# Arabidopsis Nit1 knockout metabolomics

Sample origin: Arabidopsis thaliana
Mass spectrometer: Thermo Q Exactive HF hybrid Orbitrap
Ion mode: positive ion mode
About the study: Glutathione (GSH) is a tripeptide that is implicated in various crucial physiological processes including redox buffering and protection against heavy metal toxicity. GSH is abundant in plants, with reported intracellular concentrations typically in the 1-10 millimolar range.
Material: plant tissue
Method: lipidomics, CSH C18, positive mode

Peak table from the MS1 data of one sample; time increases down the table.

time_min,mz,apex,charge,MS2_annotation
2.40,600.418,7.5e6,-,
2.40,623.408,5.7e6,1,C40H56NaO4+
2.40,565.405,5.4e6,1,C40H53O2+
2.40,270.316,1.3e7,1,C18H40N+
2.42,800.508,8.1e6,1,C42H75NO11P+
2.51,600.418,5.8e6,-,
2.54,826.524,8.7e6,1,
2.57,149.024,7.0e6,-,C8H5O3+
2.59,353.267,7.7e7,1,
2.59,331.285,1.7e7,1,
2.59,638.440,1.1e7,1,C32H65NO9P+
2.59,348.311,1.1e7,1,MG 16:0; C19H38O4 [M+NH4]+
2.61,149.023,7.6e6,-,C8H5O3+
2.62,601.426,6.5e7,1,C40H57O4+
2.65,784.476,7.0e6,1,
2.82,228.196,1.9e7,1,C13H26NO2+
2.82,226.180,1.1e7,1,
2.82,431.385,9.9e6,1,
2.82,270.243,6.1e6,1,C16H32NO2+
2.83,408.309,8.5e6,1,
2.87,601.426,1.0e8,1,C40H57O4+
2.87,583.415,8.6e6,1,
2.87,379.282,8.5e6,1,
2.92,785.482,1.6e7,1,
2.96,828.540,1.8e7,1,
2.97,601.426,9.6e7,1,C40H57O4+
2.97,783.466,1.5e7,1,
2.97,583.415,7.0e6,1,
2.97,228.196,3.3e7,1,C13H26NO2+
2.97,244.191,1.2e7,1,C13H26NO3+
2.97,226.180,8.6e6,1,
2.97,431.385,7.6e6,1,
2.97,270.243,6.0e6,1,C16H32NO2+
2.98,408.309,8.1e6,1,
3.00,367.282,2.0e7,1,
3.00,149.023,1.4e7,-,C8H5O3+
3.03,786.492,2.4e7,1,
3.03,815.493,6.3e6,1,
3.05,785.482,1.1e7,-,
3.06,601.426,4.7e7,1,C40H57O4+
3.06,783.466,8.4e6,-,
3.10,455.335,6.8e6,1,
3.11,585.431,4.5e7,1,C40H57O3+
3.11,149.024,1.6e7,-,C8H5O3+
3.12,284.295,3.7e7,1,C18H38NO+
3.12,815.493,6.3e6,1,
3.14,381.300,4.7e7,1,C23H41O4+
3.15,421.293,1.0e8,1,
3.16,416.337,2.4e8,1,C23H46NO5+
3.16,339.290,1.8e7,1,C21H39O3+
3.16,399.311,9.1e6,1,C23H43O5+
3.16,783.466,6.8e6,1,
3.18,804.540,1.7e7,1,
3.20,310.311,1.1e7,1,
3.21,601.426,6.0e7,1,C40H57O4+
3.21,583.415,6.9e6,-,
3.23,762.493,1.1e8,1,
3.23,585.431,4.1e7,1,C40H57O3+
3.23,784.474,3.0e7,1,
3.23,149.024,2.6e7,-,C8H5O3+
3.23,130.159,1.1e7,-,C8H20N+
3.23,796.550,8.3e6,1,C44H78NO9P [M+H]+
3.23,205.086,6.0e6,1,C12H13O3+
3.24,783.466,9.7e6,-,
3.25,819.443,5.1e6,1,
3.26,381.298,5.1e8,1,
3.26,739.607,3.9e7,1,
3.26,824.552,8.7e6,1,
3.26,600.417,7.8e6,-,
3.26,397.272,5.8e6,1,
3.26,794.534,5.2e6,1,
3.27,359.316,1.4e8,1,C21H43O4+
3.27,376.343,1.4e8,1,MG 18:0; C21H42O4 [M+NH4]+
3.27,341.305,2.8e7,1,C21H41O3+
3.27,267.268,5.2e6,1,C18H35O+
3.28,611.468,6.3e6,1,
3.28,808.558,5.3e6,1,
3.29,813.513,7.0e6,1,
3.30,811.498,8.8e6,1,
3.30,336.326,7.6e6,1,C22H41NO [M+H]+
3.31,585.431,1.6e7,1,C40H57O3+
3.44,149.023,5.6e7,1,C8H5O3+
3.44,789.513,7.2e6,1,
3.44,391.285,5.2e8,1,
3.44,551.425,4.3e8,1,
3.44,568.427,3.4e7,-,
3.44,279.159,3.3e7,1,
3.44,569.434,2.6e7,1,
3.44,478.390,1.4e7,1,
3.44,613.426,1.2e7,1,C41H57O4+
3.44,567.420,9.9e6,-,
3.45,436.342,9.2e6,1,
3.46,413.266,1.2e7,1,
3.47,811.497,5.4e6,1,
3.47,371.316,1.8e8,1,Di(2-ethylhexyl) adipate; C22H42O4 [M+H]+
3.47,388.343,5.8e7,1,C22H42O4 [M+NH4]+
3.47,416.374,9.5e6,1,
3.47,458.421,7.1e6,1,
3.49,856.525,6.0e7,1,
3.49,585.431,1.5e7,1,C40H57O3+
3.49,636.461,9.0e6,1,C33H67NO8P+
3.49,872.529,1.1e7,1,
3.49,595.473,1.0e7,1,C39H63O4+
3.49,338.342,9.9e6,1,
3.49,808.554,8.5e6,1,
3.51,736.501,2.0e7,1,
3.52,741.456,1.8e7,1,
3.53,149.024,1.9e7,-,C8H5O3+
3.56,750.508,7.4e7,1,C42H72NO8P [M+H]+
3.57,926.585,2.1e8,1,
3.57,931.540,6.8e7,1,
3.57,585.452,2.4e7,1,C37H61O5+
3.59,149.024,1.9e7,-,C8H5O3+
3.59,790.524,1.6e7,1,
3.59,830.591,5.8e6,1,
3.59,427.357,5.1e6,1,C29H47O2+
3.63,312.326,8.0e6,1,
3.64,767.471,7.4e6,1,
3.66,149.024,2.5e7,-,C8H5O3+
3.66,130.159,1.2e7,-,C8H20N+
3.66,772.549,5.3e6,1,
3.67,338.342,3.4e8,1,C22H44NO+
3.67,675.677,7.3e7,1,C44H87N2O2+
3.67,431.179,3.7e7,1,
3.67,360.324,3.0e7,1,
3.67,788.544,7.6e6,1,
3.68,755.471,1.2e7,1,
3.68,750.516,1.1e7,1,
3.70,791.529,6.2e6,1,
3.70,761.497,6.1e6,1,
3.70,850.597,5.3e6,1,
3.72,702.215,7.0e6,1,
3.73,429.373,5.1e7,1,C29H49O2+
3.73,858.541,3.2e7,1,
3.73,186.058,1.2e7,-,
3.73,764.524,1.1e7,1,C43H75NO8P+
3.73,784.550,8.4e6,1,C43H79NO9P+
3.75,551.426,3.5e7,1,
3.75,568.428,1.3e7,1,
3.75,874.545,9.1e6,1,PI 36:5; C45H77O13P [M+NH4]+
3.75,597.488,8.3e6,1,C39H65O4+
3.77,762.511,5.8e6,1,
3.77,377.284,5.6e6,1,
3.77,740.524,1.3e7,1,
3.80,743.472,2.3e7,1,
3.80,738.516,1.8e7,1,
3.80,710.477,1.1e7,1,C39H69NO8P+
3.83,752.524,1.4e8,1,C42H75NO8P+
3.83,419.316,6.1e7,1,
3.84,928.600,4.9e7,1,
3.84,933.556,4.6e7,1,
3.84,149.024,2.0e7,-,C8H5O3+
3.86,769.486,5.2e7,1,
3.86,818.555,7.2e6,1,
3.88,567.441,2.0e7,1,C37H59O4+
3.88,764.532,2.9e9,1,
3.88,585.452,4.2e8,1,C37H61O5+
3.88,335.258,3.7e7,1,C21H35O3+
3.88,191.129,2.8e7,2,
3.88,191.135,2.1e7,2,
3.88,747.504,1.4e7,1,
3.88,191.380,1.4e7,-,
3.88,191.385,9.6e6,-,
3.89,307.227,2.6e7,1,C19H31O3+
3.90,551.425,2.7e7,1,
3.92,778.539,1.4e9,1,C44H76NO8P [M+H]+
3.92,194.631,1.5e7,2,
3.92,194.637,9.8e6,2,
3.92,194.882,7.1e6,-,
3.94,954.616,7.7e8,1,
3.94,613.483,9.0e7,1,C39H65O5+
3.94,238.649,8.1e6,2,
3.94,238.657,5.2e6,2,
3.94,959.571,2.0e7,1,
3.97,834.541,1.7e8,1,
3.97,763.520,1.1e7,-,
3.97,934.641,8.3e6,1,
3.98,130.159,9.6e6,-,C8H20N+
3.99,760.513,3.7e8,1,
3.99,571.473,2.6e8,1,C37H63O4+
3.99,743.487,9.1e7,1,
3.99,397.383,8.0e6,1,
3.99,594.473,7.8e6,-,
4.01,818.555,1.1e7,1,
4.01,848.581,5.4e6,1,
4.02,573.487,8.0e7,1,
4.02,850.545,5.9e7,1,PI 34:3; C43H77O13P [M+NH4]+
4.02,766.539,3.6e7,1,
4.02,833.519,2.8e7,-,
4.03,736.492,9.4e7,1,PE 36:6; C41H70NO8P [M+H]+
4.03,784.550,9.5e6,1,C43H79NO9P+
4.03,734.521,6.0e6,1,
4.05,728.524,5.3e7,1,C40H75NO8P+
4.06,909.556,6.7e6,1,
4.06,769.487,5.9e6,1,
4.06,904.600,5.7e6,1,
4.08,279.159,3.3e7,1,
4.08,149.024,2.4e7,1,C8H5O3+
4.08,130.159,1.3e7,-,C8H20N+
4.08,186.058,1.2e7,-,
4.08,758.498,9.2e6,1,
4.08,391.285,6.9e6,1,
4.08,205.086,5.8e6,1,C12H13O3+
4.09,712.492,2.3e7,1,C39H71NO8P+
4.10,740.532,1.7e7,1,
4.10,745.487,9.8e6,1,
4.14,728.524,5.3e7,1,C40H75NO8P+
4.14,935.571,9.8e6,1,
4.14,776.233,5.2e6,1,
4.15,754.539,1.9e8,1,
4.16,762.529,4.7e7,1,PG 34:3; C40H73O10P [M+NH4]+
4.16,930.616,2.3e7,1,
4.17,745.503,1.1e7,1,C40H73O10P [M+H]+
4.17,573.488,3.6e7,1,
4.19,766.548,7.7e8,1,
4.19,587.467,1.1e8,1,
4.19,771.502,6.3e7,1,
4.19,335.258,9.9e6,1,C21H35O3+
4.19,569.457,9.5e6,1,C37H61O4+
4.19,191.633,7.8e6,2,
4.19,309.243,7.6e6,1,C19H33O3+
4.19,794.579,5.8e6,1,
4.19,191.639,5.4e6,2,
4.20,732.563,4.1e7,1,C40H77NO10 [M+H]+
4.20,570.510,9.9e6,1,C34H68NO5+
4.23,802.535,6.7e6,1,C44H78NNaO8P+
4.24,780.555,2.4e9,1,C44H78NO8P [M+H]+
4.24,195.135,2.5e7,2,
4.24,195.141,1.7e7,2,
4.24,474.416,1.4e7,1,DG 24:0; C27H52O5 [M+NH4]+
4.24,195.386,1.2e7,-,
4.24,195.391,7.8e6,-,
4.27,956.631,1.6e8,1,
4.27,616.498,7.9e6,1,
4.27,836.556,4.3e7,1,
4.30,792.563,2.5e9,1,
4.30,613.483,3.4e8,1,C39H64O5 [M+H]+
4.30,335.258,4.4e7,1,C21H35O3+
4.30,198.137,2.5e7,2,
4.30,797.518,2.2e7,1,
4.30,198.143,1.8e7,2,
4.30,595.472,1.6e7,1,
4.30,198.388,1.3e7,-,
4.30,775.537,8.8e6,1,
4.30,198.394,8.7e6,-,
4.31,573.488,2.4e8,1,
4.31,745.503,6.6e7,1,C40H74O10P+
4.31,742.539,5.9e7,1,C41H76NO8P [M+H]+
4.31,820.597,6.0e6,-,
4.31,757.523,5.1e6,1,
4.32,762.529,2.3e8,1,PG 34:3; C40H73O10P [M+NH4]+
4.33,850.597,5.3e6,1,
4.34,575.504,7.8e7,1,
4.34,852.561,4.9e7,1,PI 34:2; C43H79O13P [M+NH4]+
4.34,835.534,2.7e7,1,C43H79O13P [M+H]+
4.36,806.570,4.1e7,1,C46H81NO8P+
4.37,738.508,3.5e8,1,PE 36:5; C41H72NO8P [M+H]+
4.37,982.647,4.8e7,1,
4.37,768.555,4.8e7,1,
4.38,754.541,1.7e7,1,MGDG 33:4; C42H72O10 [M+NH4]+
4.38,987.603,1.1e7,1,
4.41,730.540,6.1e7,1,C40H77NO8P+
4.41,279.159,3.1e7,1,
4.41,149.024,2.4e7,-,C8H5O3+
4.41,688.492,1.7e7,1,C37H71NO8P+
4.41,391.285,7.4e6,1,
4.41,822.566,7.4e6,1,C46H80NO9P [M+H]+
4.41,205.086,5.5e6,1,C12H13O3+
4.42,714.508,1.8e7,1,C39H73NO8P+
4.42,760.514,1.1e7,1,PS 34:2; C40H74NO10P [M+H]+
4.43,186.058,1.2e7,1,
4.45,130.159,1.3e7,-,C8H20N+
4.45,747.503,6.3e6,1,
4.49,602.479,1.3e7,1,DG 34:6; C37H60O5 [M+NH4]+
4.49,794.570,8.0e6,1,C45H80NO8P [M+H]+
4.49,846.587,7.6e6,1,
4.51,764.545,5.6e7,1,PG 34:2; C40H75O10P [M+NH4]+
4.51,575.504,5.2e7,1,
4.51,747.519,1.5e7,1,C40H75O10P [M+H]+
4.51,848.582,7.0e6,1,
4.51,769.500,5.6e6,1,
4.52,601.519,6.0e6,1,C39H69O4+
4.52,878.577,5.4e6,1,
4.55,768.562,2.8e8,1,
4.55,589.483,3.4e7,1,C37H65O5+
4.55,742.548,3.3e7,1,
4.55,773.517,3.2e7,1,
4.55,778.537,8.9e6,1,C42H78NO8P [M+Na]+
4.55,337.274,6.2e6,1,
4.55,571.472,5.7e6,1,C37H63O4+
4.58,756.555,2.0e9,1,C42H78NO8P [M+H]+
4.58,189.135,2.0e7,2,
4.58,189.141,1.4e7,-,
4.58,189.386,8.9e6,-,
4.58,189.391,6.1e6,-,
4.60,932.631,2.1e8,1,
4.60,591.499,2.2e7,1,
4.60,195.890,7.9e6,-,
4.60,313.274,5.3e6,1,C19H37O3+
4.61,782.571,1.5e9,1,
4.61,195.639,1.5e7,2,
4.61,812.556,1.2e7,1,SQDG 32:0; C41H78O12S [M+NH4]+
4.61,195.645,1.0e7,2,
4.61,195.895,5.1e6,-,
4.63,130.159,1.0e7,-,C8H20N+
4.63,958.647,3.5e7,1,
4.65,335.258,5.6e6,1,C21H35O3+
4.65,337.274,5.1e6,-,
4.66,794.579,4.6e8,1,
4.66,615.499,5.9e7,1,C39H67O5+
4.66,549.488,1.0e8,1,C35H65O4+
4.66,721.502,2.4e7,1,C38H73O10P [M+H]+
4.67,738.529,7.1e7,1,PG 32:1; C38H73O10P [M+NH4]+
4.69,744.555,6.9e7,1,C41H78NO8P [M+H]+
4.69,716.568,6.0e7,1,C40H78NO9+
4.69,799.533,1.6e7,1,
4.69,838.572,1.0e7,1,
4.69,554.515,8.8e6,1,C34H68NO4+
4.70,149.024,1.7e7,-,C8H5O3+
4.70,718.539,5.1e6,1,
4.71,698.500,1.0e7,1,C42H68NO7+
4.72,714.508,3.4e8,1,PE 34:3; C39H72NO8P [M+H]+
4.72,764.544,6.1e7,1,PG 34:2; C40H75O10P [M+NH4]+
4.72,575.504,5.5e7,1,
4.72,808.586,5.3e7,1,
4.72,747.518,1.5e7,1,C40H76O10P+
4.75,740.524,2.7e8,1,PE 36:4; C41H74NO8P [M+H]+
4.75,984.663,6.7e6,1,
4.77,770.570,2.0e7,1,C43H80NO8P [M+H]+
4.78,820.594,1.3e7,1,
4.78,784.548,7.6e6,1,C43H79NO9P+
4.78,392.778,6.4e6,2,
4.79,399.363,7.2e6,1,
4.79,825.550,8.2e6,1,
4.79,391.285,6.2e6,1,
4.80,690.508,1.3e7,1,C37H73NO8P+
4.83,702.508,8.6e6,1,PE 33:2; C38H72NO8P [M+H]+
4.84,411.363,5.8e6,1,C29H47O+
4.84,732.555,6.4e7,1,
4.85,551.504,2.1e7,1,C35H67O4+
4.85,740.547,1.4e7,1,
4.86,770.571,5.6e7,1,C43H80NO8P [M+H]+
4.87,130.159,1.4e7,-,C8H20N+
4.87,205.086,5.1e6,-,C12H13O3+
4.88,850.597,6.6e6,1,
4.89,603.535,5.6e6,1,
4.90,796.586,1.8e7,1,C45H83NO8P+
4.91,186.058,1.1e7,-,
4.92,149.024,2.1e7,-,C8H5O3+
4.92,280.163,5.4e6,-,
4.92,766.560,3.2e7,1,PG 34:1; C40H77O10P [M+NH4]+
4.92,749.535,8.8e6,1,C40H77O10P [M+H]+
4.93,577.520,3.9e7,1,C37H69O4+
4.93,744.564,6.1e6,1,
4.94,466.535,3.4e7,1,
4.94,780.552,1.5e7,1,C42H80NO8P [M+Na]+
4.97,758.571,2.1e9,1,C42H81NO8P+
4.97,189.639,2.2e7,2,
4.97,189.645,1.5e7,2,
4.97,189.890,1.0e7,-,
4.97,189.895,6.7e6,-,
5.00,934.647,1.1e8,1,
5.00,313.274,8.9e6,1,C19H37O3+
5.00,717.591,8.1e6,1,SM 35:1;O2; C40H81N2O6P [M+H]+
5.00,337.274,6.4e6,1,C21H37O3+
5.00,630.509,5.7e6,1,DG 36:6; C39H64O5 [M+NH4]+
5.00,575.504,6.1e6,1,C37H67O4+
5.01,939.603,7.9e6,1,
5.04,784.586,6.2e8,1,
5.04,770.578,1.3e8,1,
5.04,591.499,1.6e7,1,
5.04,196.143,6.6e6,2,
5.06,413.378,5.1e7,1,
5.07,796.594,1.7e8,1,
5.07,801.549,4.2e7,1,
5.07,775.534,2.0e7,1,
5.07,617.514,1.9e7,1,C39H69O5+
5.07,806.568,7.9e6,1,
5.07,960.663,5.7e6,1,
5.10,130.159,1.4e7,-,C8H20N+
5.13,810.602,4.1e7,1,C46H84NO8P [M+H]+
5.13,746.570,1.5e7,1,
5.14,716.524,6.3e8,1,PE 34:2; C39H74NO8P [M+H]+
5.14,179.128,6.6e6,-,
5.14,730.539,5.2e6,1,C40H77NO8P+
5.17,784.586,6.8e8,1,
5.17,196.143,7.2e6,2,
5.18,960.663,4.1e7,1,
5.18,806.568,5.1e6,1,
5.20,742.539,6.2e7,1,PE 36:3; C41H76NO8P [M+H]+
5.20,965.618,1.6e7,1,
5.20,822.610,6.0e6,1,
5.21,445.368,5.0e6,1,C29H49O3+
5.21,149.024,2.3e7,-,C8H5O3+
5.24,907.524,2.3e8,1,
5.24,430.381,1.5e7,1,
5.24,577.520,1.3e7,1,C37H69O4+
5.24,766.561,9.9e6,1,PG 34:1; C40H77O10P [M+NH4]+
5.24,429.373,7.8e6,-,
5.29,772.586,8.0e7,1,C43H82NO8P [M+H]+
